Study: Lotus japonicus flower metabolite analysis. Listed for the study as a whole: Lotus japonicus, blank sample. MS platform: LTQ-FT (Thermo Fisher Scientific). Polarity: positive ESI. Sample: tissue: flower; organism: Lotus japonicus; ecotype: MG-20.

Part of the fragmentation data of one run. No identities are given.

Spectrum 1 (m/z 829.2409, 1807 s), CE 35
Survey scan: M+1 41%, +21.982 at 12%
#mz	abundance
287.0559	1.000
432.9416	1.000

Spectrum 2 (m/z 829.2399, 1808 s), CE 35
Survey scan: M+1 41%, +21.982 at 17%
#mz	abundance
287.0535	0.983
433.0262	1.000

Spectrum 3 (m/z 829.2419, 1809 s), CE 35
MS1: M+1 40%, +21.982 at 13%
#mz	abundance
287.0709	1.000
433.0775	0.991

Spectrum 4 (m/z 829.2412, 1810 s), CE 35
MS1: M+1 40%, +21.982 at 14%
#mz	abundance
287.1177	0.978
433.0061	1.000

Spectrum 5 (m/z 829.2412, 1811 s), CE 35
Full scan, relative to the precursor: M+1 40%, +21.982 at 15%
#mz	abundance
287.0735	1.000
433.0165	0.986

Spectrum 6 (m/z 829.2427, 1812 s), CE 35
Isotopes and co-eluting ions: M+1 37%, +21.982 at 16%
#mz	abundance
287.1038	1.000
433.0469	0.963

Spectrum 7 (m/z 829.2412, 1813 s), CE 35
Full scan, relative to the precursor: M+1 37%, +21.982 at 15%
#mz	abundance
287.0845	0.993
433.1098	1.000

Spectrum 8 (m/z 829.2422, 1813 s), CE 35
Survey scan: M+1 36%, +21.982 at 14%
#mz	abundance
287.0429	0.981
433.1421	1.000

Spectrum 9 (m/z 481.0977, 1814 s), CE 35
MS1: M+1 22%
#mz	abundance
319.0483	1.000

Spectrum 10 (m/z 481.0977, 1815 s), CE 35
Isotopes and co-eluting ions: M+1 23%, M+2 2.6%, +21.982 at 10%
#mz	abundance
319.0508	1.000

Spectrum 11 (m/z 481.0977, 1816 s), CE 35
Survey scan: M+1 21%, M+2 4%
#mz	abundance
319.0687	1.000

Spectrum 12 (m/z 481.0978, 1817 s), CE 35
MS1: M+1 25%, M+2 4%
#mz	abundance
319.0396	1.000

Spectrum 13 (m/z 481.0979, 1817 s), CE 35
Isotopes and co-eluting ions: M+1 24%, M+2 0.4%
#mz	abundance
319.0783	1.000

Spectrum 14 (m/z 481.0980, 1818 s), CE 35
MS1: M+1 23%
#mz	abundance
319.0378	1.000

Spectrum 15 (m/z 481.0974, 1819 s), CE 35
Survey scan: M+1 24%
#mz	abundance
319.0806	1.000

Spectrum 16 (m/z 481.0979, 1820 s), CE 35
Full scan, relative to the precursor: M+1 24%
#mz	abundance
319.0720	1.000
320.1023	0.032

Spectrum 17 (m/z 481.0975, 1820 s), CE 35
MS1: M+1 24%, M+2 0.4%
#mz	abundance
319.0781	1.000

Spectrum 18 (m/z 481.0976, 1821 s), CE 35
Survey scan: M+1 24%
#mz	abundance
319.0602	1.000
320.1559	0.038

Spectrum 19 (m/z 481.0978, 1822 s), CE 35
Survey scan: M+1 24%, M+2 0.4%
#mz	abundance
319.0866	1.000

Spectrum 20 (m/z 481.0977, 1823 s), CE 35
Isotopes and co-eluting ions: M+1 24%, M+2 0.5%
#mz	abundance
319.0883	1.000

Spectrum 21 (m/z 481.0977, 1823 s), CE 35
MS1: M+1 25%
#mz	abundance
319.0786	1.000

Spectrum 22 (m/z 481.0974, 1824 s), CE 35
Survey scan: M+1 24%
#mz	abundance
319.0697	1.000

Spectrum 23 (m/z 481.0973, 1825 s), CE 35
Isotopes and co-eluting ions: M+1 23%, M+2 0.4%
#mz	abundance
319.0416	1.000
320.1750	0.033

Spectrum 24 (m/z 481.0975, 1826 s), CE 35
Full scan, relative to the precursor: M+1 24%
#mz	abundance
319.0742	1.000

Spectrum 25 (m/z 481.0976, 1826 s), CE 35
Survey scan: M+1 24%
#mz	abundance
319.0623	1.000

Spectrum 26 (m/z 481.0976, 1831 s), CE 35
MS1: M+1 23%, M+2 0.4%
#mz	abundance
319.0374	1.000

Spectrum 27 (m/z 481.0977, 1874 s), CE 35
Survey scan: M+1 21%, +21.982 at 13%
#mz	abundance
319.0493	1.000

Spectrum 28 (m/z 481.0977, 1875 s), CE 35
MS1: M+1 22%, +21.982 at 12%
#mz	abundance
319.0267	1.000

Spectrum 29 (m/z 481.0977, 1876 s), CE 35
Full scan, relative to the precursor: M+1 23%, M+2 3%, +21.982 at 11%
#mz	abundance
319.0406	1.000

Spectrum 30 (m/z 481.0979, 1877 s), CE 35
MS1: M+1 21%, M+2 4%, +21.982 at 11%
#mz	abundance
319.0501	1.000

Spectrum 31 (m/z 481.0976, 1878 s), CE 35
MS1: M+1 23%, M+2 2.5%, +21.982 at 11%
#mz	abundance
319.0748	1.000

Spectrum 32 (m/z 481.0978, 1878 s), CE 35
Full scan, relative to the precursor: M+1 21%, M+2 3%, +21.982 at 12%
#mz	abundance
319.0471	1.000

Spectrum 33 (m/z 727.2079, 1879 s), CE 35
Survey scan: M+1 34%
#mz	abundance
287.0453	0.487
433.0209	1.000
449.1415	0.074
581.2267	0.041
595.0007	0.272

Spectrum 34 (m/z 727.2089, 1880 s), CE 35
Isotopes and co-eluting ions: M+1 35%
#mz	abundance
287.0605	0.450
432.9687	1.000
449.1127	0.076
581.0760	0.043
594.8713	0.281

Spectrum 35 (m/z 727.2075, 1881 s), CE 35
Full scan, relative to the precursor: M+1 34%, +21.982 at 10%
#mz	abundance
287.0516	0.493
433.0505	1.000
449.0825	0.080
581.1093	0.057
594.8959	0.306

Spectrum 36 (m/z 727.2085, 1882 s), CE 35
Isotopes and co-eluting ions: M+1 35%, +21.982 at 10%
#mz	abundance
287.0658	0.473
433.0089	1.000
449.1260	0.075
580.9890	0.045
594.8588	0.321

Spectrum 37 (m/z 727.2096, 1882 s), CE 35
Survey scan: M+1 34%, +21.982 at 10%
#mz	abundance
287.1865	0.499
433.0342	1.000
449.0597	0.082
581.1027	0.047
594.8516	0.323

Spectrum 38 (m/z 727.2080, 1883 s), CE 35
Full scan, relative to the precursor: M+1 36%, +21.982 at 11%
#mz	abundance
287.0349	0.491
432.9820	1.000
449.1313	0.056
581.1929	0.041
594.8763	0.354

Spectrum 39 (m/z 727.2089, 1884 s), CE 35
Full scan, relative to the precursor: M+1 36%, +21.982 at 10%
#mz	abundance
287.1040	0.436
432.9897	1.000
449.0776	0.042
581.1902	0.037
594.8792	0.364

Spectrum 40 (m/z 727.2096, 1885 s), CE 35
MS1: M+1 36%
#mz	abundance
287.0740	0.470
433.0940	1.000
449.1370	0.039
594.8396	0.391

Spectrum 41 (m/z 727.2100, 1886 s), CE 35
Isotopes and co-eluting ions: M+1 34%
#mz	abundance
287.1037	0.455
433.0006	1.000
594.9041	0.437

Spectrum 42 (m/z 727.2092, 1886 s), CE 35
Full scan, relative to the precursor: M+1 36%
#mz	abundance
287.1012	0.451
433.0181	1.000
594.9296	0.381

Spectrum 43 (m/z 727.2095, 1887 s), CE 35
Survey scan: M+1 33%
#mz	abundance
287.1100	0.437
433.0270	1.000
594.9121	0.408

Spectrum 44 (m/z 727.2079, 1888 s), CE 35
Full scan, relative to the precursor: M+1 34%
#mz	abundance
287.0806	0.453
433.0331	1.000
594.8411	0.441

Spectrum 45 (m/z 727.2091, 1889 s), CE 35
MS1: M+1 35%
#mz	abundance
287.0829	0.452
432.9751	1.000
594.8819	0.412

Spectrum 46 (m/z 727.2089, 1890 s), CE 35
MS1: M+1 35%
#mz	abundance
287.0409	0.484
432.9986	1.000
594.8477	0.445

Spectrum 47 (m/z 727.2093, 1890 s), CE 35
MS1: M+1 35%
#mz	abundance
287.0313	0.448
432.9579	1.000
594.8678	0.401

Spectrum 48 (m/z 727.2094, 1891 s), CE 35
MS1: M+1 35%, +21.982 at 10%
#mz	abundance
287.1675	0.441
433.0491	1.000
594.8393	0.469

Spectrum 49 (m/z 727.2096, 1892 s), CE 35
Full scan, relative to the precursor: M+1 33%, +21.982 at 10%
#mz	abundance
287.0618	0.448
432.9955	1.000
594.8375	0.418

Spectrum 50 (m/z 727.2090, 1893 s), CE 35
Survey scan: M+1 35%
#mz	abundance
287.0958	0.442
433.0328	1.000
594.8672	0.396

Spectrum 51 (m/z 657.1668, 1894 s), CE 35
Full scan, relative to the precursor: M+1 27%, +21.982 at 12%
#mz	abundance
318.0590	0.034
333.1014	1.000
494.8703	0.126
